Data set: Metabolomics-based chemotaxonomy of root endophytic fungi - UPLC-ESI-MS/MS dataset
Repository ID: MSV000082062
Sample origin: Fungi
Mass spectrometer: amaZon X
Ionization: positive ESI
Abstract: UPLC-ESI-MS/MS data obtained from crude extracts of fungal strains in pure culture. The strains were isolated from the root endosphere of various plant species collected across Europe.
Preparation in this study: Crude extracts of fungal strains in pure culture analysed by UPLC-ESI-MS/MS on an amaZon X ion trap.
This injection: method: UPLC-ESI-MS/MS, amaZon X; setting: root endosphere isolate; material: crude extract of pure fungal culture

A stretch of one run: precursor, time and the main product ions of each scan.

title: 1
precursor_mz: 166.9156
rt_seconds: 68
mzs: [137.0898, 147.0220, 139.1142]
intensities: [1000, 799, 373]

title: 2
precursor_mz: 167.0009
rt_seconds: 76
mzs: [146.9315, 138.0838, 147.9904, 106.0220, 137.0513, 147.1132]
intensities: [1000, 440, 308, 303, 166, 129]

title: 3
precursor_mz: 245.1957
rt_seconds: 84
mzs: [120.0705, 217.0789, 226.1136, 186.2021, 227.0491, 225.0743, 193.0212, 215.0089, 131.0152, 193.8652, 124.9675, 155.0376, 212.1468, 182.1156, 200.1348, 147.0412, 186.9598, 175.0842]
intensities: [1000, 760, 582, 462, 220, 206, 180, 137, 134, 96, 96, 85, 83, 73, 68, 66, 66, 63]

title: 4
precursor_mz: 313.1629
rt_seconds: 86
mzs: [295.0651, 294.0914, 266.9312, 257.2692, 112.9979, 237.1290, 293.0732, 159.1242, 296.1760, 109.1390, 265.9511, 270.1027, 267.9722, 137.1269, 238.8531, 121.1316, 300.9515, 287.6928]
intensities: [1000, 812, 741, 708, 574, 562, 519, 481, 455, 441, 416, 399, 368, 352, 340, 333, 309, 301]

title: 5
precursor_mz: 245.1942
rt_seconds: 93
mzs: [120.0654, 217.0527, 186.2013, 225.0610, 201.0375, 225.9504, 228.0247, 217.2755, 212.9296, 161.1781, 226.9348, 200.0605, 214.8615, 227.1912, 209.0834, 226.1141, 189.0146, 121.0530]
intensities: [1000, 660, 311, 263, 144, 143, 143, 125, 109, 108, 103, 102, 94, 94, 88, 82, 77, 75]

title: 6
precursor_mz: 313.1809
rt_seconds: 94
mzs: [294.0635, 293.0901, 266.9474, 295.0344, 123.0663, 109.1366, 113.0591, 265.9771, 267.8823, 239.1581, 125.1654, 257.2358, 285.9380, 137.0417, 289.1316, 194.0218, 237.1954, 295.9556]
intensities: [1000, 939, 917, 828, 803, 758, 712, 547, 376, 358, 357, 316, 311, 306, 279, 271, 259, 257]

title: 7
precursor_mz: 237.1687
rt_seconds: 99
mzs: [194.9978, 173.1548, 165.0457, 207.0390, 219.0325, 217.0755, 177.0470, 159.0561, 218.1002, 191.0967, 193.1299, 131.0600, 179.0545, 163.1717, 177.9908, 201.0649, 147.0602, 202.9510]
intensities: [1000, 760, 682, 494, 481, 341, 297, 286, 257, 205, 205, 196, 178, 167, 150, 144, 110, 102]

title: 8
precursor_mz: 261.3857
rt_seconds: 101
mzs: [243.0613, 241.9669, 233.1370, 136.0241, 156.0357, 186.0255, 243.2534, 230.8345, 199.1124, 204.1893, 163.1889, 244.1027, 215.1779, 111.1170, 213.9282, 192.8052, 147.0121, 226.0843]
intensities: [1000, 886, 670, 613, 261, 260, 241, 227, 197, 190, 183, 151, 149, 138, 135, 135, 134, 122]

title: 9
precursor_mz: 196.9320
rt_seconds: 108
mzs: [150.0528, 125.0762, 153.1151, 178.0581, 177.8022, 160.8970, 177.0522, 151.0197, 178.8330, 179.0986]
intensities: [1000, 597, 556, 528, 431, 429, 291, 283, 271, 32]

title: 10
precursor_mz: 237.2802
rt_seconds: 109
mzs: [219.1144, 218.0927, 185.0040, 189.0557, 192.1876, 204.9666, 147.0217, 203.1729, 159.0611, 179.0670, 175.1031, 191.0431, 207.1524, 217.1093, 193.0465, 177.1011, 157.0679, 176.1436]
intensities: [1000, 618, 503, 489, 465, 463, 456, 442, 424, 404, 385, 354, 332, 317, 317, 312, 287, 262]

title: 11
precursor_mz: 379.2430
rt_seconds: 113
mzs: [334.0963, 361.1970, 223.2256, 251.1262, 253.1866, 293.1367, 252.1166, 195.0493, 360.1487, 318.0225, 363.1804, 333.8051, 153.1154, 362.0031, 163.1468, 215.1160, 136.0516, 307.2405]
intensities: [1000, 528, 372, 350, 310, 309, 290, 260, 256, 232, 202, 200, 199, 191, 191, 190, 182, 177]

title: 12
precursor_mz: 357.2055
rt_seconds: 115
mzs: [339.2704, 133.0450, 145.0614, 337.1241, 338.1137, 269.1464, 313.2109, 263.2936, 309.9558, 339.8917, 245.0634, 265.1913, 340.8206, 214.9285, 239.0899, 207.0865, 336.0103, 162.9994]
intensities: [1000, 970, 620, 574, 573, 387, 326, 303, 298, 274, 241, 239, 232, 223, 218, 213, 207, 206]

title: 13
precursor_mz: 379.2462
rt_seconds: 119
mzs: [334.1113, 360.9706, 362.1779, 360.1328, 157.1587, 195.0786, 356.8656, 319.9128, 318.0114, 145.0233, 332.1727, 357.9722, 333.8130, 342.1191, 237.9232, 344.0574, 363.0915, 337.0494]
intensities: [1000, 808, 424, 406, 371, 367, 339, 325, 315, 304, 290, 260, 246, 241, 229, 229, 219, 215]

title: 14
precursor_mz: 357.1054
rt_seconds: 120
mzs: [339.1676, 313.1169, 338.0638, 133.0857, 263.1911, 265.2413, 295.0355, 337.2465, 177.0643, 269.1143, 145.0275, 340.8712, 339.3316, 204.9606, 334.9407, 248.1342, 311.8305, 312.0364]
intensities: [1000, 906, 666, 663, 474, 403, 394, 385, 343, 341, 301, 283, 281, 276, 260, 253, 250, 250]

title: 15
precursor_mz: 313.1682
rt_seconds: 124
mzs: [294.0360, 257.2021, 237.1257, 295.0768, 113.0505, 293.0829, 269.9968, 214.1468, 207.0348, 198.0315, 266.0416, 268.9567, 294.2368, 296.0154, 294.8657, 123.1054, 267.0468, 109.1424]
intensities: [1000, 689, 472, 395, 377, 369, 320, 304, 300, 289, 284, 271, 269, 261, 243, 241, 239, 236]

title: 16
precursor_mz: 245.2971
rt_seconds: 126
mzs: [120.0785, 217.1028, 212.0176, 225.0053, 187.1717, 226.0663, 158.9283, 212.9460, 215.0713, 223.8604, 185.0037, 167.0327, 240.9281, 145.0311, 228.0595, 155.1091, 147.0184, 161.0489]
intensities: [1000, 794, 565, 372, 238, 232, 209, 190, 175, 153, 129, 129, 119, 118, 116, 110, 104, 97]

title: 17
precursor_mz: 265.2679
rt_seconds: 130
mzs: [206.0599, 114.0909, 131.1298, 223.1163, 205.0783, 247.0591, 113.1308, 245.0752, 207.1353, 235.0551, 115.1444, 247.1834, 120.9455, 224.0737, 133.0976, 248.0352, 164.8033, 203.0439]
intensities: [1000, 648, 492, 348, 310, 218, 173, 160, 51, 38, 28, 28, 26, 25, 24, 24, 22, 20]

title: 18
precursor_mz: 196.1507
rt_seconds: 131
mzs: [138.1032, 176.8819, 179.0490, 178.0879, 178.8073, 160.8340, 150.9593, 170.9908, 175.9128, 149.0211, 173.1776, 138.9898, 126.1151, 177.8673, 153.1780, 125.1461, 128.0826]
intensities: [1000, 976, 972, 937, 653, 547, 511, 437, 307, 305, 254, 220, 193, 193, 164, 146, 99]

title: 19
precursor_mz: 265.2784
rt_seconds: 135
mzs: [206.0939, 114.0909, 131.0999, 223.0731, 247.1163, 205.0811, 113.1140, 245.1623, 207.0862, 248.1927, 246.0793, 247.9678, 165.0707, 224.0283, 235.0005, 109.1299, 115.0610, 244.8685]
intensities: [1000, 666, 525, 362, 338, 317, 271, 135, 77, 49, 47, 45, 28, 28, 24, 23, 22, 20]

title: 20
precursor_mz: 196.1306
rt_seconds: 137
mzs: [177.0787, 179.0903, 123.9906, 153.1155, 161.1651, 135.8338, 107.0207, 164.1154, 150.0818, 151.8957]
intensities: [1000, 754, 573, 265, 216, 158, 135, 94, 66, 45]

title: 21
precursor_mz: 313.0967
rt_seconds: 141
mzs: [294.0776, 113.0671, 296.1112, 295.1077, 109.1184, 145.0100, 171.0493, 268.1555, 269.1202, 207.1170, 293.1086, 137.0736, 297.1537, 261.0982, 285.3334, 257.2170, 123.1035, 220.2058]
intensities: [1000, 420, 340, 310, 271, 262, 216, 203, 195, 194, 190, 186, 185, 173, 163, 158, 145, 140]

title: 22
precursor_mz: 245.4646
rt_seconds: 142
mzs: [120.0741, 217.0903, 161.1077, 185.0903, 228.0564, 218.0664, 211.9905, 203.8343, 227.1013, 199.8969, 187.2289, 175.1563, 226.0560, 189.1084, 186.0359, 147.0980, 228.8028, 178.0844]
intensities: [1000, 771, 164, 132, 122, 113, 111, 89, 89, 84, 82, 79, 72, 70, 69, 57, 52, 49]

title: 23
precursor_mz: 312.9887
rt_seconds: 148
mzs: [257.1576, 293.0149, 295.9112, 109.1124, 113.0584, 295.0437, 296.2307, 123.1252, 251.0901, 206.9949, 133.0866, 145.0446, 293.9979, 213.1157, 163.1405, 137.1258, 280.0343, 252.0460]
intensities: [1000, 626, 604, 583, 507, 498, 424, 408, 380, 374, 371, 371, 366, 304, 301, 299, 295, 284]

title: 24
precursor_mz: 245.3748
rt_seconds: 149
mzs: [120.0652, 217.0551, 197.0560, 198.8692, 226.0734, 225.0425, 227.0173, 121.0745, 223.1091, 199.9493, 173.0130, 151.0625, 159.1159, 186.2157, 208.1515, 168.0217, 153.9858, 163.1960]
intensities: [1000, 702, 361, 305, 278, 261, 231, 214, 205, 200, 160, 137, 130, 121, 116, 114, 109, 106]

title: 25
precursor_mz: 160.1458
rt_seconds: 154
mzs: [141.8896, 140.9327, 114.9701, 117.0844, 117.9805, 130.1021, 143.9909, 132.0845, 106.8955, 148.9898, 107.9546]
intensities: [1000, 776, 510, 294, 265, 189, 170, 170, 73, 67, 34]

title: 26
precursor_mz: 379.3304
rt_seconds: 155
mzs: [334.1846, 362.2947, 253.1515, 361.0202, 195.0968, 338.3908, 252.0733, 251.0970, 159.0676, 332.8840, 361.3079, 295.2322, 318.8960, 291.9888, 247.0220, 362.8872, 158.2038, 222.0844]
intensities: [1000, 949, 867, 823, 618, 567, 490, 487, 457, 450, 440, 439, 428, 426, 375, 369, 359, 332]

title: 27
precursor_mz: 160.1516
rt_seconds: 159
mzs: [130.0294, 141.8420, 114.9249, 152.1478, 140.0029, 135.9848, 129.0178, 113.9662, 123.0540, 157.8636, 114.1397, 141.0442, 154.8009, 116.9867]
intensities: [1000, 895, 783, 467, 344, 323, 229, 170, 166, 83, 82, 81, 68, 49]

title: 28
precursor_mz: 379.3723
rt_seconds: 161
mzs: [334.1297, 360.0757, 293.0857, 362.0901, 254.1610, 346.1448, 243.0082, 306.2094, 333.8605, 253.0553, 351.1891, 362.3379, 247.1469, 335.0940, 227.8657, 377.7096, 359.0462, 332.0698]
intensities: [1000, 777, 765, 637, 550, 532, 455, 424, 419, 400, 386, 378, 377, 373, 357, 355, 327, 307]

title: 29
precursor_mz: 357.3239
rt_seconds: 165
mzs: [133.0518, 145.0687, 338.0833, 339.2039, 313.1362, 247.2061, 195.1006, 338.9872, 298.0237, 207.0357, 269.0950, 239.0902, 252.0804, 322.0991, 355.0542, 340.9943, 283.1361, 337.1616]
intensities: [1000, 917, 746, 611, 505, 468, 415, 338, 307, 306, 273, 253, 245, 215, 214, 198, 197, 197]

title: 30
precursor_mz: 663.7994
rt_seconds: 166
mzs: [551.2712, 607.3024, 608.3359, 552.3158, 495.2098, 496.2598, 607.5731, 540.3031, 609.3392, 618.8013, 553.1372, 644.8729, 617.7750, 603.0841, 555.4459, 599.8772, 551.8065, 336.1629]
intensities: [1000, 869, 458, 400, 357, 165, 89, 78, 68, 56, 53, 53, 52, 50, 49, 47, 47, 46]

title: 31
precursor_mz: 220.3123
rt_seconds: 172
mzs: [161.1393, 202.0841, 174.9686, 199.9281, 161.9281, 202.9983, 184.9910, 176.1778, 200.9906, 120.0215, 151.0487, 172.0527, 177.9896, 118.8957]
intensities: [1000, 890, 121, 116, 79, 62, 58, 54, 46, 41, 39, 32, 31, 29]

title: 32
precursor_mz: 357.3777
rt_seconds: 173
mzs: [133.0457, 145.0087, 339.1630, 207.0788, 177.0925, 163.0377, 295.0267, 251.1004, 188.9738, 339.8482, 268.9555, 265.0890, 195.0381, 151.0517, 312.9059, 338.1580, 269.1397, 297.0330]
intensities: [1000, 711, 412, 334, 326, 304, 277, 270, 246, 242, 208, 188, 178, 173, 164, 164, 145, 140]

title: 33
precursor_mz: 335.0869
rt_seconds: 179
mzs: [315.1650, 318.0247, 317.0475, 316.0968, 151.0391, 306.6989, 211.9180, 232.9792, 301.0022, 214.9974, 313.2331, 262.9868, 292.9593, 290.0283, 279.1121, 243.0058, 236.8655, 238.0881]
intensities: [1000, 922, 844, 805, 721, 659, 575, 539, 503, 494, 485, 457, 442, 421, 411, 368, 340, 331]

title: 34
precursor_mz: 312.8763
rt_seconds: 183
mzs: [177.0309, 188.0080, 145.0527, 178.0400, 117.0879, 189.0185, 146.0512, 133.1216, 175.0606, 237.9487, 176.1177, 206.0365, 255.0815, 293.1430, 295.0864, 207.0620, 289.0786, 151.0857]
intensities: [1000, 623, 493, 95, 78, 62, 60, 55, 53, 43, 42, 36, 35, 34, 31, 23, 21, 20]

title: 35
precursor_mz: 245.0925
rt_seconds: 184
mzs: [120.0305, 217.1291, 159.1160, 227.0983, 196.9619, 214.9344, 225.0917, 170.9919, 197.9970, 225.8047, 185.0746, 152.9669, 181.0638, 157.0693, 187.1166, 131.0217, 139.0152, 111.1156]
intensities: [1000, 594, 483, 300, 298, 255, 251, 237, 226, 213, 206, 202, 197, 176, 144, 138, 129, 128]

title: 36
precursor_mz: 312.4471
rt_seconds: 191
mzs: [177.0305, 145.0482, 188.0235, 117.0415, 178.0402, 175.9812, 206.0077, 146.0242, 293.9574, 188.9444, 133.1037, 162.0571, 150.9286, 252.0042, 175.0847, 295.0098]
intensities: [1000, 672, 614, 88, 71, 65, 52, 41, 40, 38, 33, 33, 29, 26, 25, 21]

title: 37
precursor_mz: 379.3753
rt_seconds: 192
mzs: [361.0553, 268.0211, 360.0766, 251.1089, 361.9764, 347.9150, 274.9940, 227.2501, 334.1459, 363.1312, 278.9280, 248.0555, 366.8244, 259.9330, 293.0786, 252.9202, 347.0683, 315.0046]
intensities: [1000, 925, 542, 516, 469, 422, 369, 335, 322, 284, 273, 269, 266, 255, 230, 222, 219, 217]

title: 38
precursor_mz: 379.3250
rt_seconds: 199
mzs: [267.9918, 362.1197, 361.0665, 360.1000, 296.0468, 332.1896, 319.0315, 353.9288, 348.1085, 293.0865, 349.9431, 358.7898, 299.0236, 136.1018, 194.8725, 282.2093, 346.0249, 318.0510]
intensities: [1000, 375, 332, 332, 291, 282, 267, 260, 255, 222, 217, 209, 196, 191, 180, 180, 180, 171]

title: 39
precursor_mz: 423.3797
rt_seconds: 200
mzs: [406.0776, 404.1722, 405.1484, 379.0956, 407.1491, 361.0206, 360.0173, 403.0923, 406.7978, 364.0409, 373.7725, 381.0952, 361.9708, 384.9163, 275.9279, 398.9280, 306.0795, 381.8806]
intensities: [1000, 886, 807, 394, 338, 304, 261, 249, 219, 215, 211, 205, 205, 190, 182, 181, 180, 178]

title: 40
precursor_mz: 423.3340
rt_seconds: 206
mzs: [404.2072, 379.1522, 405.1023, 403.0344, 406.0513, 358.9417, 390.1351, 406.9518, 335.1397, 393.0609, 403.3404, 365.0869, 408.0723, 200.9380, 290.2378, 240.0377, 392.0622, 380.2419]
intensities: [1000, 873, 804, 347, 301, 282, 277, 260, 247, 245, 242, 239, 228, 209, 203, 202, 187, 181]

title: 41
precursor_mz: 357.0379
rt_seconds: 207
mzs: [133.0392, 145.0573, 207.0359, 251.0830, 269.0993, 313.1286, 189.0349, 337.1332, 177.0212, 195.0401, 339.0840, 295.1410, 338.0898, 188.8068, 151.0859, 215.1243, 171.0114, 163.0719]
intensities: [1000, 714, 476, 456, 367, 345, 310, 262, 245, 188, 164, 153, 141, 120, 91, 87, 84, 83]

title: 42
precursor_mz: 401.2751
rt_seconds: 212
mzs: [133.0384, 145.0662, 313.1251, 251.0980, 207.0679, 357.1295, 189.0369, 195.0628, 295.1002, 383.1095, 177.0623, 239.0863, 215.0941, 171.0618, 381.0919, 151.0715, 384.1074, 252.1145]
intensities: [1000, 626, 563, 468, 417, 394, 390, 374, 368, 276, 240, 188, 151, 119, 97, 96, 87, 85]

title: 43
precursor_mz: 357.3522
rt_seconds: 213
mzs: [133.0705, 145.0408, 251.1153, 207.0399, 313.1436, 189.0602, 269.1205, 177.0518, 195.0701, 215.0785, 163.0358, 339.0806, 151.1181, 295.1385, 134.0725, 265.2118, 337.8683, 101.0205]
intensities: [1000, 717, 369, 307, 303, 285, 256, 252, 226, 200, 178, 132, 91, 87, 68, 59, 55, 50]

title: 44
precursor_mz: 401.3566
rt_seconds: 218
mzs: [133.0789, 251.1260, 145.0419, 207.0577, 295.0931, 313.1158, 177.0747, 357.1688, 189.0654, 195.0640, 383.1628, 215.0538, 239.0714, 163.0131, 269.0275, 171.0671, 384.1121, 339.0898]
intensities: [1000, 566, 511, 488, 485, 467, 401, 387, 367, 286, 214, 197, 194, 130, 116, 101, 83, 75]

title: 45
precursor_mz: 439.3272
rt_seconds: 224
mzs: [395.0948, 351.0496, 421.1371, 422.1424, 420.0696, 307.1194, 419.2279, 263.2043, 433.7330, 396.0706, 333.0317, 404.0819, 377.1104, 321.9905, 347.9420, 340.3278, 312.0538, 379.9527]
intensities: [1000, 610, 458, 451, 373, 266, 218, 213, 174, 170, 169, 164, 161, 159, 156, 150, 146, 145]

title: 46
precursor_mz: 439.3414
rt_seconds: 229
mzs: [351.0999, 421.1449, 395.0331, 368.7406, 307.0210, 379.1152, 420.2079, 396.1403, 380.1982, 420.5107, 407.0531, 334.0731, 408.4602, 337.0690, 422.1090, 422.7889, 162.9885, 340.2717]
intensities: [1000, 867, 830, 528, 497, 399, 327, 311, 292, 284, 272, 249, 245, 232, 219, 206, 205, 205]

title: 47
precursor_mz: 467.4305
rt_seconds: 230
mzs: [448.2296, 447.1919, 423.2143, 449.2326, 405.1491, 379.0235, 355.4232, 452.0843, 380.9595, 450.1226, 283.0176, 133.0548, 279.0688, 395.2676, 424.1988, 259.0843, 361.0793, 435.8487]
intensities: [1000, 874, 831, 793, 443, 353, 312, 307, 227, 227, 215, 208, 177, 172, 166, 165, 162, 148]

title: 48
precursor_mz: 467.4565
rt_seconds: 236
mzs: [423.1866, 405.1816, 379.1005, 412.9723, 306.2520, 338.3031, 336.9907, 432.0077, 447.6540, 361.1376, 291.1008, 301.1465, 155.9594, 448.2939, 345.0864, 434.0500, 273.0845, 425.2715]
intensities: [1000, 296, 218, 133, 132, 132, 132, 127, 93, 89, 78, 75, 69, 59, 56, 55, 51, 51]

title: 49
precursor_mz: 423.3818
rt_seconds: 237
mzs: [405.0947, 404.1153, 379.1969, 273.1035, 413.1781, 406.0059, 419.4844, 261.0565, 406.2769, 362.0844, 229.0540, 380.3030, 283.3029, 308.9967, 365.0842, 378.2751, 324.0218, 388.0532]
intensities: [1000, 931, 896, 567, 376, 353, 322, 287, 284, 278, 256, 255, 252, 223, 202, 187, 178, 170]

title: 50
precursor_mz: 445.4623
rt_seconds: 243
mzs: [133.0567, 401.1694, 177.0444, 357.1645, 189.0506, 145.0620, 295.1129, 251.1076, 239.0658, 215.0337, 339.0984, 195.0774, 207.0885, 313.1636, 283.0751, 402.2644, 239.9599, 427.1604]
intensities: [1000, 907, 813, 606, 527, 458, 438, 413, 398, 327, 255, 251, 157, 155, 150, 144, 118, 113]

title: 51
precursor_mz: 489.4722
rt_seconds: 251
mzs: [401.1745, 445.2199, 177.0509, 295.0979, 189.0551, 251.1041, 383.1669, 215.0934, 195.0385, 471.2226, 239.0601, 221.0533, 339.0952, 283.0672, 207.0936, 145.0504, 402.1801, 357.2314]
intensities: [1000, 557, 545, 399, 366, 325, 277, 245, 207, 195, 183, 181, 169, 130, 125, 115, 111, 111]

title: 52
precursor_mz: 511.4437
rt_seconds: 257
mzs: [467.1702, 493.1401, 361.0513, 403.1478, 362.0529, 361.1712, 468.1482, 216.9902, 348.3030, 305.0800, 260.9280, 379.2282, 494.2408, 423.1819, 450.0844, 245.1152, 418.1509, 335.9908]
intensities: [1000, 591, 519, 439, 281, 209, 203, 197, 172, 165, 164, 148, 137, 123, 110, 110, 105, 101]

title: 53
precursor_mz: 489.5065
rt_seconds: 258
mzs: [445.1638, 177.0357, 401.2045, 239.0816, 189.0142, 283.1241, 215.1325, 221.0954, 295.0335, 145.0671, 251.0385, 471.1738, 171.1061, 339.1403, 383.1270, 357.1549, 269.1681, 265.0211]
intensities: [1000, 869, 678, 526, 486, 469, 437, 405, 403, 370, 328, 306, 297, 292, 271, 139, 127, 127]

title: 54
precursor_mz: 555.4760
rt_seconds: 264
mzs: [511.2388, 423.1683, 512.1132, 447.0555, 467.2578, 449.2488, 493.2418, 405.1458, 499.4614, 468.0220, 216.9280, 537.1677, 513.1470, 451.1155, 213.0219, 536.2051, 404.9622, 345.0846]
intensities: [1000, 820, 490, 394, 300, 297, 285, 282, 276, 241, 220, 192, 187, 175, 169, 143, 126, 119]

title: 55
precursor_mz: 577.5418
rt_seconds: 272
mzs: [533.3095, 489.2217, 177.0172, 339.1230, 295.0961, 283.2429, 215.1066, 220.8869, 188.9997, 559.3146, 308.7412, 313.1110, 445.2835, 233.0112, 265.0370, 357.1403, 471.1249, 427.2476]
intensities: [1000, 791, 734, 728, 712, 638, 573, 433, 393, 391, 376, 330, 327, 325, 272, 261, 243, 227]

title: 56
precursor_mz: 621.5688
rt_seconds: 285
mzs: [215.0820, 283.1327, 577.2407, 239.0806, 533.2285, 578.3322, 427.1894, 339.1863, 587.1202, 401.1956, 240.0846, 295.1251, 327.1765, 258.9246, 546.1473, 604.2347, 177.0182, 341.2092]
intensities: [1000, 844, 780, 734, 623, 541, 511, 445, 423, 383, 382, 356, 339, 319, 295, 284, 269, 265]

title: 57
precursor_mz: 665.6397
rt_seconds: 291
mzs: [577.2240, 283.0364, 621.1165, 239.1505, 383.1438, 533.0907, 371.1297, 327.2113, 339.1017, 647.3271, 265.0325, 646.1389, 630.1587, 621.3599, 445.1977, 515.1932, 215.0724, 221.0390]
intensities: [1000, 902, 889, 882, 764, 710, 654, 616, 566, 565, 554, 539, 534, 495, 481, 458, 423, 420]

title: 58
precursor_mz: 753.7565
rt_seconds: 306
mzs: [709.3594, 665.3112, 283.1595, 215.0409, 441.1404, 327.2304, 559.0731, 239.1617, 471.2599, 603.1782, 371.1535, 704.4721, 579.0840, 734.0402, 367.9938, 372.1781, 515.1353, 716.0607]
intensities: [1000, 912, 566, 534, 530, 514, 468, 458, 427, 369, 351, 343, 321, 319, 317, 315, 313, 310]

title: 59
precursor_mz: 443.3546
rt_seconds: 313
mzs: [133.0643, 214.0931, 283.0275, 399.1704, 421.1425, 415.1434, 239.0919, 177.0795, 192.0361, 427.1752, 371.1500, 221.0331, 195.0482, 323.9529, 433.2263, 339.1422, 236.0957, 327.1450]
intensities: [1000, 705, 571, 557, 549, 516, 376, 359, 355, 334, 327, 315, 293, 292, 219, 214, 214, 211]

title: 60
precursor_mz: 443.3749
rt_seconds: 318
mzs: [432.6543, 424.1563, 425.1288, 133.1004, 235.9972, 421.1968, 426.1467, 399.1470, 283.0967, 413.0808, 357.1175, 177.1282, 407.1991, 258.1065, 401.1069, 327.1783, 427.1364, 381.1375]
intensities: [1000, 924, 827, 781, 685, 677, 653, 575, 517, 500, 435, 433, 410, 407, 406, 383, 375, 361]
